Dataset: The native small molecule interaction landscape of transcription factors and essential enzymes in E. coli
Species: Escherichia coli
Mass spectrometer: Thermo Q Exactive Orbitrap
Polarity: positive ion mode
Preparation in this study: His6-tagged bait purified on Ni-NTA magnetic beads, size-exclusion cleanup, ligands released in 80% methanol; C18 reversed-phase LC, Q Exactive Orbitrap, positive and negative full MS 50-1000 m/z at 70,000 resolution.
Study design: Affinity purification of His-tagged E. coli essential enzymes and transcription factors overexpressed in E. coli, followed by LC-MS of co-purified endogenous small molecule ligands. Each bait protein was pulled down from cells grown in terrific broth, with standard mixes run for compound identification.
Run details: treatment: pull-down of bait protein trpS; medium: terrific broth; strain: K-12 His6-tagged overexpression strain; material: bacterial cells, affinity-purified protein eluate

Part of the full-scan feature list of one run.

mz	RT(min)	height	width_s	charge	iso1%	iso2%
1178.822	8.42	8.5e5	6	-	-	-
1134.797	8.42	6.8e5	6	1	34	-
1090.766	8.42	4.2e5	7	1	50	-
118.161	8.42	1.5e5	8	-	-	-
894.648	8.44	1.2e6	5	1	48	-
1058.723	8.44	7.8e5	5	-	-	-
1014.697	8.44	7.3e5	5	1	40	-
910.643	8.44	5.8e5	6	-	-	-
1146.776	8.44	4.8e5	4	-	-	-
1074.717	8.44	4.2e5	8	1	56	-
1190.800	8.44	2.7e5	6	-	-	-
942.640	8.44	1.9e5	12	-	-	-
850.623	8.46	1.4e6	6	1	52	-
866.618	8.46	8.2e5	7	1	50	-
1102.750	8.46	4.3e5	6	-	-	-
1030.693	8.46	4.0e5	8	-	-	-
1118.744	8.46	3.8e5	6	-	-	-
926.645	8.46	3.7e5	5	-	-	-
1162.769	8.46	3.7e5	6	1	58	-
487.405	8.46	2.8e5	27	-	-	-
155.154	8.46	1.7e5	8	-	-	-
806.596	8.48	2.8e6	6	1	53	11
1191.831	8.48	4.0e5	5	1	66	-
1236.866	8.48	1.9e5	5	-	-	-
762.571	8.50	5.2e6	6	1	49	15
822.591	8.50	1.9e6	6	1	38	-
748.555	8.50	4.9e5	7	-	-	-
986.666	8.50	3.3e5	8	-	-	-
718.545	8.52	8.2e6	6	1	43	9
734.539	8.52	4.5e6	6	1	40	13
778.565	8.52	3.1e6	6	1	54	16
704.529	8.52	5.1e5	5	-	-	-
640.410	8.52	2.5e5	5	-	-	-
199.216	8.52	1.7e5	26	-	-	-
674.519	8.54	9.3e6	5	1	39	11
690.513	8.54	5.0e6	5	1	43	12
646.487	8.54	4.1e6	6	1	34	7
660.503	8.54	8.1e5	5	-	-	-
516.315	8.54	5.5e5	26	-	-	-
595.380	8.54	4.1e5	6	-	-	-
487.392	8.54	3.1e5	28	-	-	-
425.375	8.54	1.6e5	20	-	-	-
630.492	8.56	5.4e6	7	1	39	8
602.461	8.56	2.1e6	6	1	26	-
616.476	8.56	6.4e5	7	-	-	-
586.466	8.58	2.2e6	6	1	32	-
558.435	8.58	1.2e6	5	-	-	-
611.354	8.58	3.7e5	7	-	-	-
166.086	8.58	3.7e5	13	-	-	-
507.328	8.59	3.6e5	6	-	-	-
450.319	8.59	2.8e5	9	-	-	-
317.209	8.61	8.6e5	33	-	-	-
298.346	8.61	5.7e5	23	-	-	-
283.173	8.61	4.1e5	43	-	-	-
285.172	8.61	3.7e5	55	-	-	-
223.254	8.63	7.2e5	27	-	-	-
301.214	8.65	9.1e5	28	-	-	-
333.204	8.65	4.7e5	13	-	-	-
249.253	8.65	2.9e5	6	-	-	-
1377.016	8.65	2.3e5	16	-	-	-
777.590	8.65	2.0e5	7	-	-	-
285.289	8.67	1.3e6	9	-	-	-
235.331	8.67	8.1e5	12	-	-	-
924.734	8.67	3.0e5	28	-	-	-
118.020	8.67	2.8e5	74	-	-	-
235.143	8.69	1.2e6	26	-	-	-
118.088	8.71	1.7e6	17	-	-	-
688.534	8.71	4.0e5	8	-	-	-
704.529	8.71	2.5e5	8	-	-	-
503.399	8.73	6.6e5	16	-	-	-
732.559	8.73	4.1e5	10	-	-	-
776.587	8.73	4.1e5	9	-	-	-
644.507	8.73	3.7e5	7	-	-	-
518.311	8.73	3.4e5	7	-	-	-
532.421	8.73	2.4e5	10	-	-	-
925.739	8.73	2.0e5	8	-	-	-
807.620	8.75	4.8e5	8	-	-	-
269.185	8.75	4.1e5	34	-	-	-
118.157	8.77	2.0e6	9	-	-	-
235.334	8.77	1.5e6	28	-	-	-
258.217	8.79	3.7e5	12	-	-	-
405.277	8.79	3.1e5	45	-	-	-
118.088	8.83	1.8e6	12	-	-	-
118.156	8.83	1.6e6	13	-	-	-
955.729	8.83	1.2e6	3	1	71	-
199.216	8.83	2.3e5	13	-	-	-
738.424	8.87	1.1e7	5	1	46	11
754.418	8.87	9.4e6	5	1	39	-
128.143	8.87	3.6e5	29	-	-	-
503.386	8.89	5.5e5	19	1	39	-
118.225	8.89	3.5e5	23	-	-	-
1377.015	8.89	2.2e5	8	-	-	-
421.272	8.90	2.7e5	43	-	-	-
118.164	8.90	2.1e5	17	-	-	-
117.986	8.92	3.4e5	36	-	-	-
194.117	8.92	2.1e5	10	-	-	-
172.132	8.94	3.3e5	19	-	-	-
166.086	8.96	3.5e5	24	-	-	-
307.258	8.96	2.8e5	13	-	-	-
140.104	9.00	3.4e6	5	-	-	-
156.078	9.00	2.3e6	5	-	-	-
118.159	9.00	9.1e5	7	-	-	-
238.246	9.00	6.1e5	8	-	-	-
118.151	9.00	3.3e5	21	-	-	-
121.130	9.00	2.3e5	10	-	-	-
983.760	9.08	2.4e6	5	1	55	-
1009.776	9.08	1.8e6	5	-	-	-
118.155	9.08	1.2e6	7	-	-	-
501.406	9.08	4.9e5	15	-	-	-
118.089	9.10	1.9e6	14	-	-	-
235.141	9.10	1.3e6	41	-	-	-
238.245	9.10	7.4e5	29	-	-	-
487.391	9.10	3.1e5	27	-	-	-
1377.015	9.10	2.7e5	45	-	-	-
258.217	9.10	2.1e5	8	-	-	-
118.225	9.14	2.9e5	19	-	-	-
632.526	9.14	2.7e5	10	-	-	-
791.626	9.14	2.3e5	16	-	-	-
117.986	9.16	3.2e5	14	-	-	-
118.155	9.18	1.5e6	5	-	-	-
181.105	9.19	2.4e5	12	-	-	-
269.186	9.21	3.1e5	36	-	-	-
118.156	9.23	1.7e6	29	-	-	-
156.078	9.27	1.5e6	8	-	-	-
140.104	9.27	1.3e6	7	-	-	-
164.143	9.27	2.5e5	20	-	-	-
487.405	9.31	2.4e5	5	-	-	-
121.130	9.31	2.0e5	19	-	-	-
238.246	9.35	5.8e5	10	-	-	-
194.117	9.35	3.3e5	44	-	-	-
118.088	9.37	1.5e6	13	-	-	-
235.331	9.37	1.2e6	43	-	-	-
235.139	9.37	9.8e5	15	-	-	-
118.151	9.43	3.4e5	17	-	-	-
240.222	9.54	2.4e5	17	-	-	-
181.105	9.60	2.0e5	15	-	-	-
504.391	9.62	1.9e5	20	-	-	-
156.078	9.66	1.5e6	15	-	-	-
222.148	9.66	2.7e5	10	-	-	-
118.152	9.66	2.7e5	21	-	-	-
140.104	9.68	2.1e6	9	-	-	-
257.218	9.68	7.9e5	9	-	-	-
240.222	9.68	1.4e5	9	-	-	-
118.157	9.75	1.8e6	21	-	-	-
313.320	9.75	1.3e6	14	-	-	-
314.324	9.83	3.7e5	12	-	-	-
181.105	9.85	1.8e5	9	-	-	-
